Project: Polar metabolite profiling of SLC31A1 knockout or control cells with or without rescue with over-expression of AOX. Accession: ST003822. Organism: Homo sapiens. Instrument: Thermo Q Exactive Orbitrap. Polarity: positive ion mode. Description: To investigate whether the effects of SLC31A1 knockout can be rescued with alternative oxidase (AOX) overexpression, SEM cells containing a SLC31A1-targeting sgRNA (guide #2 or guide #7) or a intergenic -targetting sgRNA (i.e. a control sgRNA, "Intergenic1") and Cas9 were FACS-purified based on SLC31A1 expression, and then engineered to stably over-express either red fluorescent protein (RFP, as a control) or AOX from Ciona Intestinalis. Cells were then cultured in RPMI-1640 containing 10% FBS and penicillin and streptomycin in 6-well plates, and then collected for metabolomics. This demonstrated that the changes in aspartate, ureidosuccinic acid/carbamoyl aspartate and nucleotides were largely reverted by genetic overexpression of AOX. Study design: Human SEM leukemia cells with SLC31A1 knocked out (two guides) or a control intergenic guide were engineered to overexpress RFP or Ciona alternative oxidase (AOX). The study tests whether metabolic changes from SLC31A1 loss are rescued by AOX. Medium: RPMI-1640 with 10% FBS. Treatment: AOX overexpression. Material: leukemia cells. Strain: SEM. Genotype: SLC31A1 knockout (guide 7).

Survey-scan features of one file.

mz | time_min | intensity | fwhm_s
426.990 | 10.84 | 5.2e5 | 17
291.130 | 10.91 | 4.7e5 | 12
364.064 | 10.94 | 1.5e6 | 14
152.057 | 10.94 | 3.2e5 | 14
470.113 | 11.01 | 6.3e5 | 17
360.113 | 11.06 | 1.5e6 | 15
365.067 | 11.06 | 1.1e6 | 15
307.065 | 11.06 | 7.4e5 | 15
305.097 | 11.09 | 9.5e5 | 11
327.079 | 11.09 | 3.3e5 | 12
277.103 | 11.14 | 3.7e5 | 14
404.024 | 11.19 | 1.4e6 | 17
364.098 | 11.40 | 4.6e5 | 12
164.067 | 11.45 | 6.7e5 | 20
123.040 | 11.45 | 4.2e5 | 18
366.065 | 11.47 | 6.8e5 | 15
307.077 | 11.47 | 6.8e5 | 14
195.025 | 11.47 | 3.4e5 | 14
428.082 | 11.55 | 4.1e5 | 20
322.076 | 11.55 | 4.1e5 | 18
619.162 | 11.63 | 4.4e5 | 12
201.040 | 11.70 | 7.3e5 | 15
444.030 | 11.81 | 1.7e6 | 20
166.071 | 11.83 | 8.6e5 | 11
148.060 | 11.83 | 7.9e5 | 14
307.077 | 11.86 | 4.3e5 | 12
165.087 | 11.91 | 6.4e5 | 6
361.039 | 11.98 | 9.4e5 | 18
383.021 | 12.01 | 5.6e5 | 18
378.065 | 12.01 | 5.4e5 | 17
400.088 | 12.14 | 1.2e6 | 14
480.097 | 12.16 | 5.4e5 | 15
402.086 | 12.21 | 5.6e5 | 14
407.042 | 12.24 | 4.3e5 | 17
133.097 | 12.50 | 3.3e5 | 20
366.065 | 12.70 | 8.2e5 | 15
371.021 | 12.73 | 4.9e5 | 18
128.954 | 13.01 | 6.4e5 | 6
128.954 | 13.11 | 4.7e5 | 6
322.076 | 13.34 | 4.0e6 | 12
367.133 | 13.34 | 5.8e5 | 11
344.058 | 13.37 | 3.2e6 | 12
360.032 | 13.37 | 4.5e5 | 11
304.066 | 13.37 | 4.0e5 | 11
130.086 | 13.58 | 3.7e5 | 22
155.127 | 13.60 | 1.7e6 | 14
137.103 | 13.60 | 8.4e5 | 23
128.954 | 13.63 | 5.4e5 | 6
366.065 | 13.68 | 3.3e5 | 19
176.116 | 14.09 | 3.4e5 | 25
175.119 | 14.12 | 2.5e7 | 25
185.127 | 14.12 | 1.1e7 | 23
184.124 | 14.14 | 5.2e5 | 23
128.954 | 14.22 | 1.2e6 | 6
88.076 | 14.25 | 3.5e5 | 355
146.165 | 15.72 | 3.5e5 | 81
128.954 | 15.90 | 3.7e5 | 30
128.954 | 16.68 | 5.0e5 | 25
146.165 | 16.89 | 5.0e5 | 78
165.087 | 17.25 | 6.9e5 | 37
168.946 | 17.54 | 8.5e5 | 6
146.165 | 17.54 | 6.5e5 | 31
146.165 | 17.76 | 9.6e5 | 145
128.913 | 17.81 | 8.1e5 | 7
84.963 | 17.81 | 3.5e5 | 7
541.820 | 17.84 | 3.6e5 | 18
128.993 | 17.86 | 9.4e5 | 15
853.786 | 17.86 | 6.8e5 | 22
665.818 | 17.86 | 6.8e5 | 16
954.678 | 17.86 | 6.6e5 | 20
886.759 | 17.86 | 4.3e5 | 15
128.969 | 17.86 | 3.6e5 | 19
771.776 | 17.86 | 3.6e5 | 15
592.827 | 17.88 | 4.0e6 | 23
252.928 | 17.88 | 3.9e6 | 29
738.808 | 17.88 | 2.7e6 | 23
235.921 | 17.88 | 2.6e6 | 28
128.957 | 17.88 | 2.5e6 | 28
128.948 | 17.88 | 2.5e6 | 16
275.913 | 17.88 | 2.3e6 | 26
236.922 | 17.88 | 1.3e6 | 28
769.804 | 17.88 | 1.0e6 | 18
979.761 | 17.88 | 7.5e5 | 18
749.794 | 17.88 | 7.3e5 | 19
643.835 | 17.88 | 6.9e5 | 19
674.831 | 17.88 | 5.9e5 | 18
104.008 | 17.88 | 5.3e5 | 31
128.945 | 17.88 | 5.2e5 | 16
932.700 | 17.88 | 4.7e5 | 22
711.751 | 17.88 | 4.5e5 | 16
758.812 | 17.88 | 4.5e5 | 25
82.026 | 17.88 | 4.1e5 | 28
729.789 | 17.88 | 4.0e5 | 20
128.963 | 17.88 | 4.0e5 | 26
234.933 | 17.88 | 3.4e5 | 23
601.846 | 17.88 | 3.4e5 | 16
678.763 | 17.88 | 3.3e5 | 16
318.899 | 17.91 | 1.4e7 | 26
296.917 | 17.91 | 7.9e6 | 28
526.883 | 17.91 | 4.0e6 | 25
632.843 | 17.91 | 3.6e6 | 25
716.825 | 17.91 | 3.4e6 | 23
906.771 | 17.91 | 2.2e6 | 23
800.806 | 17.91 | 2.2e6 | 25
884.788 | 17.91 | 2.0e6 | 23
610.860 | 17.91 | 1.5e6 | 25
694.841 | 17.91 | 1.5e6 | 25
968.770 | 17.91 | 1.4e6 | 23
128.914 | 17.91 | 1.1e6 | 15
128.947 | 17.91 | 1.1e6 | 19
778.823 | 17.91 | 9.4e5 | 20
234.930 | 17.91 | 7.7e5 | 29
811.798 | 17.91 | 7.5e5 | 22
727.816 | 17.91 | 6.8e5 | 23
833.781 | 17.91 | 6.4e5 | 20
234.927 | 17.91 | 6.3e5 | 25
937.774 | 17.91 | 5.5e5 | 23
274.926 | 17.91 | 5.5e5 | 28
209.973 | 17.91 | 5.0e5 | 26
105.042 | 17.91 | 4.7e5 | 25
398.883 | 17.91 | 4.6e5 | 20
910.717 | 17.91 | 4.3e5 | 19
250.949 | 17.91 | 4.1e5 | 25
862.804 | 17.91 | 4.1e5 | 23
802.778 | 17.91 | 3.8e5 | 16
424.863 | 17.93 | 9.8e6 | 25
402.881 | 17.93 | 9.6e6 | 26
486.864 | 17.93 | 6.1e6 | 25
464.881 | 17.93 | 5.5e6 | 25
508.846 | 17.93 | 5.0e6 | 23
548.866 | 17.93 | 3.8e6 | 25
698.787 | 17.93 | 3.0e6 | 22
822.790 | 17.93 | 2.5e6 | 19
128.960 | 17.93 | 2.3e6 | 15
760.785 | 17.93 | 1.3e6 | 25
74.096 | 17.93 | 9.5e5 | 82
696.814 | 17.93 | 9.2e5 | 20
742.753 | 17.93 | 8.9e5 | 20
128.961 | 17.93 | 8.1e5 | 22
169.980 | 17.93 | 6.5e5 | 29
316.920 | 17.93 | 6.2e5 | 28
707.805 | 17.93 | 5.6e5 | 23
917.763 | 17.93 | 5.1e5 | 20
84.963 | 17.93 | 4.1e5 | 6
422.884 | 17.93 | 3.7e5 | 23
128.939 | 17.93 | 3.7e5 | 16
499.827 | 17.93 | 3.4e5 | 19
234.918 | 17.96 | 1.0e8 | 28
274.910 | 17.96 | 9.1e7 | 26
380.873 | 17.96 | 3.3e7 | 25
446.845 | 17.96 | 2.2e7 | 23
486.838 | 17.96 | 1.2e7 | 23
552.811 | 17.96 | 1.0e7 | 22
570.845 | 17.96 | 5.3e6 | 25
654.826 | 17.96 | 4.4e6 | 25
636.789 | 17.96 | 3.9e6 | 20
614.806 | 17.96 | 3.7e6 | 22
676.804 | 17.96 | 3.7e6 | 23
658.771 | 17.96 | 3.4e6 | 22
782.768 | 17.96 | 1.9e6 | 22
420.866 | 17.96 | 1.9e6 | 23
804.753 | 17.96 | 1.3e6 | 23
990.754 | 17.96 | 1.3e6 | 23
354.894 | 17.96 | 1.3e6 | 26
928.755 | 17.96 | 1.2e6 | 19
844.766 | 17.96 | 9.8e5 | 18
698.760 | 17.96 | 9.7e5 | 22
780.796 | 17.96 | 8.3e5 | 20
685.823 | 17.96 | 8.0e5 | 16
864.777 | 17.96 | 8.0e5 | 19
875.769 | 17.96 | 7.2e5 | 19
948.758 | 17.96 | 5.7e5 | 18
791.787 | 17.96 | 5.4e5 | 22
625.783 | 17.96 | 4.4e5 | 10
593.831 | 17.96 | 3.6e5 | 21
106.972 | 17.96 | 3.6e5 | 26
128.953 | 17.98 | 3.2e8 | 31
340.881 | 17.98 | 5.2e7 | 26
168.946 | 17.98 | 3.7e7 | 29
208.938 | 17.98 | 7.4e6 | 29
314.902 | 17.98 | 4.0e6 | 25
530.829 | 17.98 | 4.0e6 | 23
592.802 | 17.98 | 3.4e6 | 23
720.770 | 17.98 | 2.0e6 | 19
358.891 | 17.98 | 1.6e6 | 26
276.914 | 17.98 | 1.5e6 | 26
764.730 | 17.98 | 1.3e6 | 20
826.735 | 17.98 | 8.5e5 | 20
950.731 | 17.98 | 6.5e5 | 19
959.751 | 17.98 | 5.9e5 | 18
634.815 | 17.98 | 5.4e5 | 16
623.825 | 17.98 | 5.3e5 | 21
842.794 | 17.98 | 5.3e5 | 25
718.796 | 17.98 | 5.3e5 | 15
356.912 | 17.98 | 4.8e5 | 18
656.799 | 17.98 | 4.0e5 | 18
740.780 | 17.98 | 4.0e5 | 18
442.899 | 17.98 | 3.9e5 | 25
667.791 | 17.98 | 3.6e5 | 13
870.695 | 17.98 | 3.5e5 | 18
561.826 | 17.98 | 3.4e5 | 21
320.903 | 17.98 | 3.2e5 | 22
212.936 | 18.01 | 2.5e6 | 29
274.935 | 18.01 | 1.1e6 | 31
358.917 | 18.01 | 1.0e6 | 26
895.780 | 18.01 | 7.5e5 | 19
605.791 | 18.01 | 6.8e5 | 15
581.836 | 18.01 | 5.8e5 | 9
612.833 | 18.01 | 4.7e5 | 20
866.751 | 18.01 | 4.4e5 | 19
466.840 | 18.01 | 4.4e5 | 19
645.807 | 18.01 | 4.1e5 | 19
751.766 | 18.01 | 4.1e5 | 15
687.795 | 18.01 | 4.0e5 | 21
813.769 | 18.01 | 3.6e5 | 16
946.785 | 18.01 | 3.5e5 | 18
970.740 | 18.01 | 3.4e5 | 21
128.958 | 18.03 | 2.5e6 | 31
128.949 | 18.03 | 2.3e6 | 26
84.963 | 18.03 | 4.2e5 | 12
926.781 | 18.06 | 3.4e5 | 19
297.920 | 18.06 | 3.4e5 | 26
128.949 | 18.10 | 1.4e6 | 18
128.915 | 18.10 | 7.7e5 | 13
144.927 | 18.15 | 1.9e6 | 6
160.901 | 18.30 | 1.5e6 | 4
568.782 | 18.30 | 4.0e5 | 15
290.884 | 18.33 | 4.6e6 | 17
356.855 | 18.33 | 2.3e6 | 17
396.847 | 18.33 | 1.4e6 | 17
462.819 | 18.33 | 8.4e5 | 17
418.855 | 18.33 | 4.5e5 | 18
502.812 | 18.33 | 4.1e5 | 16
440.837 | 18.33 | 3.4e5 | 17
250.892 | 18.35 | 6.0e6 | 21
334.873 | 18.35 | 7.9e5 | 20
224.912 | 18.35 | 5.5e5 | 23
312.892 | 18.35 | 4.5e5 | 21
268.902 | 18.35 | 4.5e5 | 20
144.927 | 18.40 | 2.5e7 | 20
184.920 | 18.40 | 3.0e6 | 26
412.821 | 18.40 | 5.4e5 | 26
306.857 | 18.43 | 1.5e6 | 24
372.828 | 18.43 | 8.5e5 | 24
478.793 | 18.43 | 4.2e5 | 31
350.847 | 18.43 | 3.4e5 | 21
266.866 | 18.45 | 2.4e6 | 21
160.901 | 18.50 | 9.9e6 | 20
78.956 | 18.50 | 2.1e6 | 29
200.894 | 18.50 | 1.2e6 | 20
176.875 | 18.50 | 1.2e6 | 17
322.831 | 18.50 | 4.9e5 | 18
94.930 | 18.53 | 9.1e5 | 18
282.839 | 18.53 | 7.1e5 | 18
388.803 | 18.53 | 3.3e5 | 20
446.845 | 19.02 | 3.9e5 | 34
129.139 | 19.17 | 3.4e5 | 193
144.928 | 19.41 | 2.3e6 | 16
168.946 | 19.41 | 1.2e6 | 16
212.095 | 19.75 | 4.9e5 | 104
